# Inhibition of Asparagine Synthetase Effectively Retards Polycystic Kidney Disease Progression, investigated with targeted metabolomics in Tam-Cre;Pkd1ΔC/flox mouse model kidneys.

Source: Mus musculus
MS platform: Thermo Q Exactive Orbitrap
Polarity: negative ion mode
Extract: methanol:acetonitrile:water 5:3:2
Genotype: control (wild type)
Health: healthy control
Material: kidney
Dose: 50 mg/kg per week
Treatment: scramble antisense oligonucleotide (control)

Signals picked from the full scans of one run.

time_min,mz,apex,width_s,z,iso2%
1.74,492.773,1.0e5,1,-,-
1.74,175.025,9.7e4,2,-,-
1.74,522.785,9.6e4,1,-,-
1.74,256.949,9.5e4,1,-,-
1.74,191.020,9.0e4,2,-,-
1.74,113.024,8.7e4,2,-,-
1.74,254.951,8.4e4,1,-,-
1.74,394.881,7.7e4,1,-,-
1.74,938.580,7.5e4,1,-,-
1.74,412.873,7.0e4,2,-,-
1.74,542.776,5.9e4,2,-,-
1.74,408.878,5.8e4,2,-,-
1.74,458.773,5.7e4,2,-,-
1.75,126.965,4.8e5,6,-,-
1.75,115.040,1.6e5,14,-,-
1.75,229.108,7.1e4,1,-,-
1.75,480.776,6.5e4,2,-,-
1.75,540.797,6.0e4,2,-,-
1.75,109.041,1.8e5,6,-,-
1.75,72.009,1.7e5,6,-,-
1.75,91.004,1.3e5,6,-,-
1.75,172.994,1.1e5,8,1,19
1.75,404.193,1.0e5,1,-,-
1.75,217.003,9.1e4,8,-,-
1.75,82.030,9.0e4,7,-,-
1.75,91.030,8.0e4,5,-,-
1.75,206.944,7.8e4,10,-,-
1.75,282.810,7.5e4,1,-,-
1.75,207.942,7.2e4,49,-,-
1.75,124.052,6.5e4,12,-,-
1.75,163.953,6.4e4,54,-,-
1.75,247.119,5.7e4,1,-,-
1.75,177.968,1.3e5,33,-,-
1.75,160.939,8.4e4,11,-,-
1.76,172.098,2.4e5,1,-,-
1.76,231.078,1.3e5,1,-,-
1.76,188.972,1.0e5,8,-,-
1.76,271.070,8.8e4,1,-,-
1.76,433.114,6.4e4,1,-,-
1.76,126.965,4.9e5,6,-,-
